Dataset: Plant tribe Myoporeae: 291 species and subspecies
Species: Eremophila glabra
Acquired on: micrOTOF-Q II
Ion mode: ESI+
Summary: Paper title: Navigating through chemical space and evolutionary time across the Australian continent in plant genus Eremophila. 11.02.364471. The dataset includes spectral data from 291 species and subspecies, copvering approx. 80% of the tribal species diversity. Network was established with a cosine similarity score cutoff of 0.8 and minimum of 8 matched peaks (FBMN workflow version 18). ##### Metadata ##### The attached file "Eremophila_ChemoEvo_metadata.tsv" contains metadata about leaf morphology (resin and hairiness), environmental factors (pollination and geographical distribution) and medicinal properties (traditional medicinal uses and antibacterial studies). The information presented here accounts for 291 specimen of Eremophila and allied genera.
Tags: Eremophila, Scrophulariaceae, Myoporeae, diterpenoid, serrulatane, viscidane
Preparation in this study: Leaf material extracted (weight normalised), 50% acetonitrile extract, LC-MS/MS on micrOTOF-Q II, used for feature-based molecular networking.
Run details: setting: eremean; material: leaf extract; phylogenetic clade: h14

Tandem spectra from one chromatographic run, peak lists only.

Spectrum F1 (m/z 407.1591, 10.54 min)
389.1648 9%
365.1956 8%
348.1619 9%
347.1481 38%
330.1403 12%
329.1447 26%
311.1281 16%
305.1413 9%
288.1312 9%
287.1298 37%
270.1185 19%
269.1174 100%
259.1312 6%
251.1088 13%
241.0889 6%
229.1112 7%
225.1266 23%
85.0655 7%

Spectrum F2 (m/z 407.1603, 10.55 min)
389.1628 8%
347.1482 37%
329.1377 37%
311.1302 25%
288.1309 15%
287.1261 57%
270.1178 17%
269.1178 100%
251.1020 18%
243.0974 13%
241.1176 8%
226.1318 12%
225.1261 24%
203.0662 9%
201.0508 8%
191.0710 11%
177.0558 16%
85.0707 11%

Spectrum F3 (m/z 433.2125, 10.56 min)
416.2167 7%
415.2170 21%
374.2073 17%
373.2023 51%
356.1940 16%
355.1914 56%
331.1905 18%
314.1831 24%
313.1791 100%
295.1691 14%
272.1419 7%
271.1342 13%
269.1925 31%
257.1164 13%
229.1292 9%
229.0895 7%
213.1310 11%
187.0762 7%

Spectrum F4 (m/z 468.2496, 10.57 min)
434.2251 19%
433.2226 70%
417.2263 9%
416.2144 22%
415.2104 88%
391.2190 17%
374.2013 11%
373.2071 52%
356.1896 14%
355.1873 31%
314.1847 27%
313.1804 100%
295.1661 15%
271.1325 10%
269.1921 23%
257.1109 11%
255.1356 7%
245.1232 7%

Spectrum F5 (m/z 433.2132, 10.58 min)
416.2177 7%
415.2108 21%
374.2070 13%
373.2015 55%
356.1938 15%
355.1904 63%
331.1884 14%
314.1862 19%
313.1799 100%
295.1700 21%
271.1327 16%
270.1952 7%
269.1919 33%
257.1185 9%
255.1372 12%
243.1029 8%
213.1284 8%
187.0776 8%

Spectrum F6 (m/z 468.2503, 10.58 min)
434.2269 30%
433.2237 75%
416.2162 22%
415.2143 84%
391.2146 14%
374.2050 14%
373.2054 55%
356.1978 10%
355.1882 45%
331.1849 8%
314.1929 26%
313.1797 100%
295.1676 14%
271.1346 11%
269.1896 20%
257.1161 8%
255.1409 7%
127.1120 7%

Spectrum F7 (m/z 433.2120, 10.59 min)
416.2172 6%
415.2131 24%
391.2072 7%
374.2033 14%
373.2021 60%
356.1927 18%
355.1915 69%
331.1907 14%
314.1836 24%
313.1805 100%
295.1700 23%
271.1313 17%
270.1947 6%
269.1899 32%
257.1194 13%
255.1367 11%
243.1003 6%
213.1273 11%

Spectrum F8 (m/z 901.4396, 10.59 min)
435.2300 3%
434.2260 25%
433.2238 100%
417.2173 3%
416.2169 18%
415.2122 70%
392.2149 5%
391.2119 16%
374.2049 7%
373.2006 31%
355.1903 3%
314.1806 2%
313.1791 9%

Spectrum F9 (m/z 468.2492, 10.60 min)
434.2281 22%
433.2233 87%
416.2137 22%
415.2136 86%
391.2190 10%
374.2024 19%
373.2010 58%
356.1971 14%
355.1931 51%
331.1921 7%
314.1831 26%
313.1816 100%
295.1672 22%
285.1841 7%
271.1414 10%
269.1914 22%
257.1215 10%
255.1387 9%

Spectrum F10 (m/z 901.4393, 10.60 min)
435.2310 4%
434.2277 23%
433.2236 100%
417.2238 2%
416.2173 16%
415.2120 69%
392.2165 3%
391.2139 16%
374.2057 8%
373.2013 32%
355.1932 3%
313.1827 10%

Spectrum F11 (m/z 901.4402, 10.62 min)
435.2293 3%
434.2273 23%
433.2228 100%
416.2151 15%
415.2127 68%
392.2150 3%
391.2127 14%
374.2049 7%
373.2012 31%
355.1909 4%
313.1803 9%

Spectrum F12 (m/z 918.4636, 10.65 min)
470.2810 3%
469.2643 27%
468.5017 2%
468.2591 100%
451.3029 3%
451.2262 3%
435.2248 6%
434.2304 23%
433.2235 89%
417.2118 4%
416.2261 9%
415.2130 25%
392.2132 4%
391.2209 8%
374.2054 6%
373.2017 20%
313.1759 4%

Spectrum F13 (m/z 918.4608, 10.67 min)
472.3581 3%
471.1689 2%
470.3312 4%
470.2614 7%
469.2617 31%
468.2585 100%
452.2182 2%
451.2256 4%
434.2203 25%
433.2206 92%
416.2148 10%
415.2124 25%
393.2466 2%
391.2017 11%
374.2707 4%
374.2009 8%
373.2025 21%
313.1805 4%

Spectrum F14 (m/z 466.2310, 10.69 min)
434.2192 16%
433.2246 87%
416.2142 18%
415.2111 88%
391.2115 15%
373.2022 50%
357.1338 12%
355.1873 39%
317.1357 13%
314.1832 16%
313.1803 100%
295.1743 15%
271.1305 13%
269.1901 26%
257.1169 21%
255.1267 13%
243.0948 11%
217.0811 12%

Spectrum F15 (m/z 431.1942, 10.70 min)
415.2049 34%
391.2162 13%
374.2038 16%
373.2035 84%
356.1924 13%
355.1895 90%
331.2010 16%
314.1812 18%
313.1794 100%
295.1725 27%
271.1361 22%
269.1930 43%
257.1194 14%
256.0977 15%
255.1012 59%
237.0876 15%
217.0891 12%
213.1292 15%

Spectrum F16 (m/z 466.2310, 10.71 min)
434.2245 24%
433.2244 77%
415.2150 90%
373.1976 49%
357.1313 18%
356.1951 11%
355.1907 50%
317.1373 11%
315.1143 11%
314.1794 16%
313.1757 100%
295.1717 15%
285.1788 11%
271.1346 18%
269.1993 25%
257.1194 26%
255.1031 18%
213.1306 11%

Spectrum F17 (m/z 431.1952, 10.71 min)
415.2158 17%
374.2004 13%
373.1979 46%
357.1361 20%
355.1915 47%
331.1899 9%
313.1790 100%
311.1654 19%
297.1086 11%
295.1719 32%
271.1317 14%
270.1969 14%
269.1892 28%
257.1135 14%
256.1042 12%
255.1023 55%
213.1305 15%
189.0877 9%

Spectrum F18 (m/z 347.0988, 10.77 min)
271.1350 23%
243.1428 10%
229.1147 9%
229.0770 12%
227.1441 19%
215.0661 13%
201.0559 9%
198.1037 8%
198.0506 14%
197.0452 100%
191.0696 14%
185.0971 9%
183.0257 17%
182.0241 9%
178.0526 8%
177.0505 18%
171.0744 7%
161.0975 8%

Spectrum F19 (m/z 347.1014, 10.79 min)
347.1039 6%
313.1830 8%
271.1299 18%
243.1052 5%
228.1210 5%
227.1410 29%
217.0832 7%
198.0492 12%
197.0463 100%
191.0702 12%
185.0941 12%
183.0306 17%
182.0150 14%
177.0544 25%
175.0764 7%
164.0127 6%
157.1053 6%
145.0624 6%

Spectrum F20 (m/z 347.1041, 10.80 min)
271.1365 18%
253.1279 7%
245.1187 9%
227.1438 14%
225.1236 6%
215.0672 8%
203.0763 5%
199.1128 12%
198.0483 19%
197.0463 100%
191.0683 8%
189.0607 5%
185.0982 11%
183.0338 9%
182.0257 8%
177.0540 26%
172.0339 6%
145.0606 6%

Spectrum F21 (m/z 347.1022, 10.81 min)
331.1818 13%
283.1647 8%
271.1384 9%
267.2164 6%
267.1761 11%
227.1437 18%
201.0597 6%
199.1139 8%
198.1028 8%
198.0458 8%
197.0437 100%
187.0826 6%
183.0381 7%
182.0185 20%
177.0570 16%
157.0834 8%
145.0946 7%
145.0251 7%

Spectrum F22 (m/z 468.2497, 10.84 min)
434.2232 21%
433.2200 71%
416.2174 21%
415.2138 60%
391.2118 12%
374.2007 10%
373.1994 46%
356.1981 12%
355.1874 49%
314.1818 18%
313.1800 100%
295.1690 10%
271.1311 7%
270.2110 9%
269.1873 15%
257.1219 10%
243.1002 10%
229.1128 8%

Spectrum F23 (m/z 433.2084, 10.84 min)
415.2096 16%
391.2097 8%
374.2056 10%
373.2026 43%
356.1930 19%
355.1881 48%
331.1941 11%
314.1848 21%
313.1794 100%
295.1673 17%
271.1359 15%
269.1900 25%
257.1178 15%
255.1390 16%
229.0824 10%
217.0828 12%
213.1259 10%
187.0751 14%

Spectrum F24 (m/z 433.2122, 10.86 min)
415.2111 19%
374.2018 11%
373.2008 46%
356.1937 16%
355.1902 59%
331.1901 12%
314.1846 24%
313.1803 100%
295.1686 24%
271.1333 17%
269.1902 29%
257.1176 19%
255.1349 13%
245.1151 8%
243.0996 8%
217.0882 7%
213.1284 11%
187.0756 11%

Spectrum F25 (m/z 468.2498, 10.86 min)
434.2281 18%
433.2202 74%
416.2129 24%
415.2090 72%
391.2093 14%
374.2095 15%
373.1975 59%
356.1921 11%
355.1915 46%
314.1848 34%
313.1795 100%
295.1721 15%
271.1270 13%
269.1926 16%
257.1176 9%
255.1402 10%
245.1151 9%
217.0847 8%

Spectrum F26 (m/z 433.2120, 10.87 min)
415.2145 15%
374.2053 9%
373.2011 41%
356.1899 12%
355.1916 52%
331.1920 11%
314.1856 21%
313.1799 100%
295.1698 23%
285.1846 7%
271.1324 17%
270.1922 9%
269.1892 38%
257.1178 15%
255.1339 15%
217.0869 10%
213.1267 12%
187.0743 10%

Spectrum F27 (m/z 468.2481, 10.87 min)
434.2267 16%
433.2219 58%
416.2151 18%
415.2134 62%
391.2163 9%
374.2077 8%
373.2008 42%
356.1916 9%
355.1886 38%
314.1797 24%
313.1801 100%
295.1707 12%
271.1296 11%
269.1913 18%
257.1227 9%
255.1360 8%
217.0864 5%
127.1116 6%

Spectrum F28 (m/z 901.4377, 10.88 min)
435.2267 4%
434.2248 28%
433.2229 100%
417.2152 3%
416.2147 21%
415.2116 86%
392.2190 5%
391.2129 19%
374.2068 8%
373.2007 43%
355.1970 4%
314.1825 4%
313.1814 17%

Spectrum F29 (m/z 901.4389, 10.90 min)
435.2251 4%
434.2248 27%
433.2218 100%
417.2169 2%
416.2133 18%
415.2128 78%
392.2126 5%
391.2104 19%
374.2040 12%
373.2021 45%
355.1893 4%
314.1840 3%
313.1803 19%

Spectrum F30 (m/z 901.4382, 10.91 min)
435.2287 5%
434.2271 24%
433.2220 100%
417.2182 2%
416.2139 15%
415.2111 78%
392.2121 4%
391.2096 20%
374.2047 11%
373.2026 40%
355.1900 5%
314.1832 4%
313.1799 19%

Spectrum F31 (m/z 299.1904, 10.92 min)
282.2467 7%
282.1951 18%
281.1905 100%
266.1746 6%
256.1499 10%
253.1729 6%
252.1478 9%
240.1477 10%
239.1426 41%
238.1388 13%
226.1280 8%
225.1247 30%
224.1127 9%
223.1107 7%
213.1415 6%
211.1117 9%
198.0992 5%
197.0943 19%

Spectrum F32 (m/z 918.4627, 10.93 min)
470.2626 3%
469.2608 25%
468.4629 3%
468.2603 100%
451.2437 3%
435.2294 4%
434.2207 13%
433.4052 3%
433.2206 64%
416.2214 5%
415.2122 26%
392.2173 3%
391.2061 13%
374.2042 7%
373.2031 21%
313.1872 5%

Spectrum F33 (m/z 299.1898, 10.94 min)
282.2431 7%
282.1922 26%
281.1909 100%
253.1542 5%
252.1434 7%
240.1479 11%
239.1440 50%
238.1411 14%
237.1268 4%
226.1306 8%
225.1283 31%
224.1210 5%
213.1267 6%
211.1125 20%
210.1015 6%
198.1006 5%
197.0983 17%
185.0976 5%

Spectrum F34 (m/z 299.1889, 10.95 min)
282.1915 18%
281.1924 100%
256.1460 10%
253.1632 6%
252.1420 7%
240.1464 11%
239.1432 62%
238.1351 24%
226.1350 11%
225.1261 26%
224.1142 7%
211.1078 17%
210.1049 7%
199.1248 8%
198.0949 6%
197.0956 21%
184.0884 5%
183.0789 6%

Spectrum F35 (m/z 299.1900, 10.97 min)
283.1917 8%
282.1916 26%
281.1912 100%
252.1615 7%
240.1442 16%
239.1416 39%
238.1317 17%
226.1316 9%
225.1283 28%
215.0674 6%
211.1143 18%
210.1062 7%
201.0482 7%
197.0992 25%
183.1022 8%
172.0806 6%
171.0851 6%
69.0670 6%

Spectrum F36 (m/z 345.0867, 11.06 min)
331.0791 23%
330.1671 5%
330.0742 100%
329.1706 4%
329.1166 2%
329.0646 7%
315.0623 2%
301.0700 5%
271.1070 2%
231.1016 2%
201.1257 3%
161.0938 5%
145.0601 3%

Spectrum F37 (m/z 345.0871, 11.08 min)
332.0853 3%
331.0742 19%
330.0732 100%
329.0596 4%

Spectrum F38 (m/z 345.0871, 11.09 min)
332.0795 3%
331.0768 19%
330.0740 100%
329.0663 4%

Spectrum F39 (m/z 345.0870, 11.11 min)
332.0817 3%
331.0770 17%
330.0746 100%
329.0647 4%
169.0126 2%

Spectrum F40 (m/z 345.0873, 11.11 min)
332.0827 2%
331.0768 17%
330.0736 100%
329.0663 3%

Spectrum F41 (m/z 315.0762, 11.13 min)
313.0770 5%
302.0710 5%
301.0742 18%
300.0638 100%
285.0696 8%
273.0723 4%
272.1292 4%
272.0610 8%
268.0768 4%
267.1657 6%
257.1152 6%
239.1062 10%
214.1259 4%
213.1270 6%
186.0124 10%
168.0085 11%
153.0687 4%
135.0428 6%

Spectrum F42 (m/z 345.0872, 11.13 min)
332.0813 2%
331.0768 17%
330.0737 100%
329.0672 4%

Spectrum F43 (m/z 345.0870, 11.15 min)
332.0810 2%
331.0763 17%
330.0740 100%
329.0660 3%

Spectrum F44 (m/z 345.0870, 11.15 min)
332.0770 2%
331.0771 18%
330.0737 100%
329.0652 4%
312.0604 2%

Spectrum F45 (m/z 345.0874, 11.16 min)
332.0809 2%
331.0772 17%
330.0740 100%
329.0673 4%

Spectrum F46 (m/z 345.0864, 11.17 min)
332.0795 2%
331.0772 17%
330.0739 100%
329.0658 4%
312.0643 2%

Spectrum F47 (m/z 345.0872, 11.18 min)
331.0772 17%
330.0738 100%
329.0672 3%

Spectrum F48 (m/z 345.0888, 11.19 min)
332.0807 3%
331.0771 16%
330.0743 100%
329.0667 4%
312.0651 2%

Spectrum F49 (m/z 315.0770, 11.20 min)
301.0686 16%
300.0659 100%
285.0698 8%
281.1921 14%
272.0773 4%
269.2000 5%
257.1168 3%
239.1096 5%
231.1116 4%
227.1020 4%
225.1237 4%
213.1298 5%
199.1160 3%
197.1534 4%
183.0826 4%
168.0022 12%
135.0424 4%
133.0627 6%

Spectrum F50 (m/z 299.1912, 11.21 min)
282.1953 13%
281.1896 100%
254.1599 6%
253.1591 11%
252.1533 13%
240.1426 9%
239.1432 34%
237.1223 6%
227.1453 6%
225.1300 54%
213.1260 11%
212.1484 8%
211.1144 24%
210.1054 11%
198.1022 7%
197.0950 14%
195.0841 6%
172.0881 6%

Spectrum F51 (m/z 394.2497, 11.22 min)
300.2076 9%
299.2006 38%
283.1929 8%
282.1945 20%
281.1883 100%
269.1934 5%
267.1660 7%
255.1810 7%
253.1652 15%
252.1514 5%
240.1403 6%
239.1772 7%
239.1441 12%
226.1367 7%
225.1318 20%
213.1312 7%
211.1077 10%
159.0820 5%

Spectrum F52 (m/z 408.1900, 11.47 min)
313.1427 10%
272.1389 16%
271.1335 100%
254.1086 8%
253.1252 15%
243.1369 14%
243.0995 13%
229.0884 11%
228.1508 17%
227.1462 40%
225.1274 7%
215.0701 10%
205.0868 7%
203.0681 18%
201.0554 11%
185.0942 9%
157.0629 8%
85.0639 8%

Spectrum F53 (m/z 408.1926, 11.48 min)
331.1571 9%
313.1383 10%
299.1562 8%
272.1366 20%
271.1330 100%
257.1217 8%
253.1306 14%
243.1359 13%
229.0895 7%
228.1486 11%
227.1427 57%
225.1232 9%
215.0681 16%
213.1269 8%
203.0695 25%
201.0552 9%
189.0597 15%
95.0859 7%

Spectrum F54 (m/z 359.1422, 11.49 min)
342.1413 32%
341.1427 100%
323.1271 34%
285.0824 12%
281.1953 13%
271.0950 34%
255.0661 39%
245.0806 15%
243.1077 12%
231.0613 20%
229.1142 12%
225.1259 11%
215.0667 18%
189.0530 26%
171.0782 11%
159.0813 11%
145.0607 12%
69.0700 16%

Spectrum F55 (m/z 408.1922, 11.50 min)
331.1569 14%
313.1506 9%
299.1730 9%
272.1418 21%
271.1351 100%
253.1238 11%
243.1488 10%
229.0918 17%
227.1441 53%
215.0717 14%
205.0868 10%
203.0731 8%
201.0516 8%
199.1130 11%
189.0538 21%
185.0944 12%
171.0869 12%
157.0600 9%

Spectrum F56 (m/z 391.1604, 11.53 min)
357.1926 8%
331.1554 9%
314.1856 8%
313.1548 17%
272.1371 24%
271.1340 100%
253.1167 26%
243.1381 14%
229.0824 20%
228.1450 17%
227.1454 64%
225.1370 10%
215.0729 12%
203.0727 19%
191.0836 9%
185.1010 8%
183.0784 8%
177.0722 8%

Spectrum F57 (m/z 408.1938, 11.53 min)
331.1599 9%
313.1447 8%
299.1567 4%
272.1389 15%
271.1341 100%
253.1190 14%
243.1351 17%
239.1067 4%
230.0953 5%
229.0853 8%
228.1445 11%
227.1439 55%
225.1301 8%
215.0757 15%
203.0724 9%
201.0578 5%
199.1031 4%
185.0938 7%

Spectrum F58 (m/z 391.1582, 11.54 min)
332.1563 8%
331.1617 8%
313.1374 26%
272.1331 24%
271.1321 67%
254.1205 8%
253.1238 25%
243.1323 19%
229.0826 19%
228.1911 9%
228.1470 20%
227.1391 100%
217.1196 9%
215.0769 13%
203.0672 24%
201.0818 9%
185.0987 9%
171.0754 7%

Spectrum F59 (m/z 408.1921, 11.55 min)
331.1558 7%
313.1418 14%
272.1775 6%
272.1345 21%
271.1331 100%
254.1245 5%
253.1225 13%
243.1364 13%
229.0851 14%
228.1482 6%
227.1418 54%
225.1292 8%
215.0694 14%
203.0697 19%
201.0567 5%
199.1165 5%
191.0674 6%
85.0649 4%

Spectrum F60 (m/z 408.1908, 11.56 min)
331.1470 6%
313.1432 8%
272.1343 18%
271.1336 100%
257.1127 4%
253.1173 15%
243.1353 14%
229.0872 9%
228.1503 5%
227.1435 68%
225.1270 15%
215.0692 10%
203.0721 14%
201.0548 4%
191.0724 7%
171.0827 7%
124.1216 4%
81.0679 4%

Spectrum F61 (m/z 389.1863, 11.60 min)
313.1544 19%
311.1664 34%
271.1326 100%
270.1204 12%
269.1153 50%
253.1191 22%
243.1418 19%
239.1109 22%
229.1202 14%
229.0835 10%
227.1449 58%
225.1237 13%
215.0705 19%
203.0691 12%
201.0636 10%
189.0581 11%
185.0951 18%
171.0806 14%

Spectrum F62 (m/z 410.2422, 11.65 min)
300.2049 28%
299.2000 100%
282.1948 10%
281.1906 25%
272.1378 13%
271.1356 16%
269.1885 11%
257.1208 6%
253.1250 8%
243.1414 6%
239.1433 21%
228.1476 6%
227.1443 17%
226.1333 5%
225.1302 14%
197.0920 9%
189.0870 5%
95.0868 7%

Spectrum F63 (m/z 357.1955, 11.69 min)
298.1874 9%
297.1847 57%
296.1737 10%
255.1377 14%
242.1270 20%
241.1230 100%
237.1279 14%
229.1232 12%
228.1094 12%
227.1080 18%
223.1115 25%
215.1086 11%
213.1201 14%
213.0955 15%
211.1137 13%
197.0958 10%
195.1171 16%
187.0755 13%

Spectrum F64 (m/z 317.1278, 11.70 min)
315.0745 9%
258.1152 16%
257.1181 73%
240.1111 12%
239.1082 100%
215.0698 18%
214.1281 29%
213.1301 96%
211.1091 18%
201.0534 19%
198.0977 15%
197.0939 9%
185.1064 22%
183.0280 14%
171.0803 56%
158.0684 9%
157.0620 19%
143.0947 11%

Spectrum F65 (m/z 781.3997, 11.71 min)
375.2112 3%
374.2048 23%
373.2015 100%
355.1892 7%
318.1446 19%
317.1387 93%
314.1847 15%
313.1797 85%
285.1495 4%
269.1857 4%
258.1254 4%
257.1184 23%
217.0883 4%
204.0755 3%
203.0697 15%
189.0567 3%
123.1160 5%
109.1004 6%

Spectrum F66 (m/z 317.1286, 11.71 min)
315.0815 7%
300.0643 10%
258.1214 25%
257.1184 74%
240.1122 20%
239.1069 71%
215.0709 13%
214.1332 19%
213.1279 100%
211.1151 8%
197.0938 9%
185.0944 15%
184.0891 13%
183.0788 8%
181.0735 7%
171.0809 53%
157.0653 32%
143.0960 8%

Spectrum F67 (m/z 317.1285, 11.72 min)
300.0727 6%
258.1281 11%
257.1157 67%
240.1112 16%
239.1068 96%
215.0743 12%
214.1352 13%
213.1274 100%
211.1083 12%
201.0555 13%
198.1022 7%
185.0970 15%
184.0864 7%
172.0835 10%
171.0804 45%
158.0704 8%
157.0652 10%
143.0824 9%

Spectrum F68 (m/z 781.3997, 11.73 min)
667.3604 3%
375.2045 3%
374.2049 24%
373.2007 100%
355.1846 3%
318.1433 17%
317.1392 88%
314.1810 17%
313.1808 81%
285.1488 3%
269.1860 4%
258.1230 3%
257.1183 24%
243.1049 3%
217.0863 6%
203.0730 11%
123.1183 4%
109.0991 6%

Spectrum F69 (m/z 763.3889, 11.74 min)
375.2042 2%
374.2046 15%
373.2022 72%
356.1938 6%
355.1912 26%
319.1433 3%
318.1432 18%
317.1391 100%
314.1802 8%
313.1792 31%
295.1716 2%
258.1223 3%
257.1166 16%
203.0705 6%
109.1002 2%

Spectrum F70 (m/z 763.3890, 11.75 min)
375.2125 2%
374.2066 14%
373.2006 67%
356.1936 7%
355.1901 32%
319.1483 2%
318.1440 19%
317.1383 100%
314.1854 8%
313.1803 35%
269.1899 3%
258.1185 2%
257.1169 17%
243.1011 2%
203.0705 7%

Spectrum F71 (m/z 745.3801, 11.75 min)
375.1993 3%
374.2062 8%
373.2009 48%
356.1986 11%
355.1909 48%
318.1422 18%
317.1390 100%
314.1806 3%
313.1783 12%
295.1730 3%
257.1187 9%

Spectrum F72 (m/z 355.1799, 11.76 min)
313.1834 6%
297.1838 7%
296.1737 23%
295.1707 100%
277.1578 5%
268.1771 5%
267.1744 32%
253.1276 10%
248.1490 5%
241.1221 8%
239.1675 4%
239.1075 5%
213.1174 4%
211.1175 7%
203.1151 4%
183.0800 5%
83.0483 19%
69.0368 4%

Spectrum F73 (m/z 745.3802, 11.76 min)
374.2051 9%
373.2014 50%
356.1935 9%
355.1912 43%
319.1462 2%
318.1436 16%
317.1389 100%
314.1829 4%
313.1805 12%
295.1666 5%
257.1179 6%

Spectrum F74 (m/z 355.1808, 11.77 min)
314.1735 3%
313.1806 7%
297.1854 4%
296.1748 24%
295.1710 100%
280.1479 9%
277.1550 3%
268.1758 12%
267.1719 34%
254.1537 5%
254.1229 4%
253.1231 12%
241.1237 7%
239.1498 3%
239.1052 6%
211.1101 11%
203.1111 7%
83.0489 18%
